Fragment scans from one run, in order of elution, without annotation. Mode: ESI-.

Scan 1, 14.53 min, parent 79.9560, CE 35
79.9561 [10000]

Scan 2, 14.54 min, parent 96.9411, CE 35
79.9561 [10000]

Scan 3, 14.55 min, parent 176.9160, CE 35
176.9160 [422], 97.0394 [219], 96.9588 [10000]

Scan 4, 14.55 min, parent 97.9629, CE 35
97.9628 [10000], 81.9518 [686], 80.9554 [2424]

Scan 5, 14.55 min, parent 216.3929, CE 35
136.9389 [9033], 96.9588 [10000]

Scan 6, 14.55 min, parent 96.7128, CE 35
79.9561 [10000]

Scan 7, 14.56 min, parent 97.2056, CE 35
79.9561 [10000]

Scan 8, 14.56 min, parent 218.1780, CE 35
138.9362 [6411], 137.9396 [10000], 136.9389 [2778], 98.9630 [328], 98.9546 [2036], 97.9582 [674], 96.9588 [3181]

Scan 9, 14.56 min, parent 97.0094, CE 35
79.9560 [10000]

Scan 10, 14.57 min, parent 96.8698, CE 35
79.9561 [10000]

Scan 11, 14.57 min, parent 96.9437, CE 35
79.9561 [10000]

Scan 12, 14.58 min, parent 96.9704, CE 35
79.9561 [10000]

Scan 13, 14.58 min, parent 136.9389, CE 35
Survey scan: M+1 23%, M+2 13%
136.9389 [10000]

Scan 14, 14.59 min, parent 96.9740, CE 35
79.9561 [10000]

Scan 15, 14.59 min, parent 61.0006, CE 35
60.9918 [10000]

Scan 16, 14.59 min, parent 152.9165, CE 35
152.9166 [10000]

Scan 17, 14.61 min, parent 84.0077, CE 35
72.8891 [6848], 70.9958 [7214], 67.9472 [6726], 57.0333 [10000]

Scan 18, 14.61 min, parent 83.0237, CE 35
83.0238 [10000], 81.0332 [88], 76.0083 [73], 65.0132 [124]

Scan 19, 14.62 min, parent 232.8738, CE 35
232.8739 [4946], 170.9273 [829], 152.9166 [10000], 96.9588 [3906]

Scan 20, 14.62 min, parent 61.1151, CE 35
60.9918 [10000]

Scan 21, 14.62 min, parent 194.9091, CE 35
96.9588 [10000]

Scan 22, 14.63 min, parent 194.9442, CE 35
96.9588 [10000]

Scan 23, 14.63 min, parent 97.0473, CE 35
79.9561 [10000]

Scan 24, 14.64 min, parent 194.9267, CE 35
96.9588 [10000]

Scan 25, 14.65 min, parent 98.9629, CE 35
98.9628 [10000], 81.9519 [1973]

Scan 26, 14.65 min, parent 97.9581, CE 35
97.9582 [10000], 81.9519 [132], 80.9555 [420]

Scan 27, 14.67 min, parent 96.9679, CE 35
79.9560 [10000]

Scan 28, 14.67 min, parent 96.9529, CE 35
79.9561 [10000]

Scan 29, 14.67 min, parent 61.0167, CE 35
60.9919 [10000]

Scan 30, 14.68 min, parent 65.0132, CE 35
65.0133 [10000], 64.9689 [124], 64.0054 [164]

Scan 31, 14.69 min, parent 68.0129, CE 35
68.0129 [10000], 65.9972 [309], 63.0645 [111], 57.5623 [105], 50.0024 [3704]

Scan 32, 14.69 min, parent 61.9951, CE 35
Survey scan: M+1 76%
61.9951 [2360], 61.9871 [10000]

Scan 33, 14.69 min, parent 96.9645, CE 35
79.9561 [10000]

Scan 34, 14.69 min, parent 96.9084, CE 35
79.9561 [10000]

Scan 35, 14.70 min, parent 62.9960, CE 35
62.9961 [10000]

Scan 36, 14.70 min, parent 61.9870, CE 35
61.9951 [2255], 61.9871 [10000]

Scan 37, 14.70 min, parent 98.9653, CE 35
98.9629 [10000], 81.9519 [2239]

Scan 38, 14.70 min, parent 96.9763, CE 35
79.9561 [10000]

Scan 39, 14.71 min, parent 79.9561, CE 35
79.9560 [10000]

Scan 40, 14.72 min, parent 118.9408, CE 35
118.9408 [10000], 95.9510 [2959]

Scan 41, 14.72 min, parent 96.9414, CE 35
79.9561 [10000]

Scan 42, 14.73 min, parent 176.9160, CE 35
176.9160 [396], 96.9588 [10000]

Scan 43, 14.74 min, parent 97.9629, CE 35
97.9628 [10000], 81.9518 [668], 80.9603 [363], 80.9554 [2248]

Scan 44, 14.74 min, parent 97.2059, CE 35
79.9561 [10000]

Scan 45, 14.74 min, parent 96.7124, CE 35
79.9561 [10000]

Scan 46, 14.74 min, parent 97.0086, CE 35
79.9561 [10000]

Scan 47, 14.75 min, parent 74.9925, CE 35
74.9925 [10000], 72.9918 [66], 59.9660 [95]

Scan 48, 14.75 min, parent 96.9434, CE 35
79.9561 [10000]

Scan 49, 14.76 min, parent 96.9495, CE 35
79.9561 [10000]

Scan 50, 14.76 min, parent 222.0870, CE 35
191.2094 [6754], 185.1396 [6351], 139.9356 [10000], 107.1196 [7906], 73.0108 [7906], 69.9816 [7018]

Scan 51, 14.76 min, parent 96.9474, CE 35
79.9561 [10000]

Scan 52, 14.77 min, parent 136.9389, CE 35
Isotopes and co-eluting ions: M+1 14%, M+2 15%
136.9389 [10000]

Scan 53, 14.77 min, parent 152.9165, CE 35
152.9165 [10000]

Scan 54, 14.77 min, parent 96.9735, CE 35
79.9561 [10000]

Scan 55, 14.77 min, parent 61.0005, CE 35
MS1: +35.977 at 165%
60.9918 [10000]

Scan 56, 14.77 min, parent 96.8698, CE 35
79.9561 [10000]

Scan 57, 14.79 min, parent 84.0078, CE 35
82.0428 [7809], 60.0832 [7916], 57.0334 [10000], 56.9134 [7315]

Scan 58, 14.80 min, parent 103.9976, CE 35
75.5789 [670], 73.7443 [652], 62.0552 [712], 62.0507 [664], 60.0078 [10000], 59.6954 [746], 59.6936 [754], 59.6706 [964], 55.2190 [628], 51.4679 [690]

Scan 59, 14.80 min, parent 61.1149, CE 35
60.9919 [10000]

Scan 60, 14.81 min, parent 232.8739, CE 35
232.8739 [5117], 170.9272 [654], 152.9165 [10000], 96.9588 [3438]

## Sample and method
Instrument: Q Exactive
Setting: Puget Sound seawater, 8 m depth, summer
Material: marine particulate matter on filter
Time: 96 hours
Dose: 90 nM
Treatment: 13C7,15N-labelled homarine
Method: HILIC negative mode DDA
Latitude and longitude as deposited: 48.15 N, 123.01 W
Study: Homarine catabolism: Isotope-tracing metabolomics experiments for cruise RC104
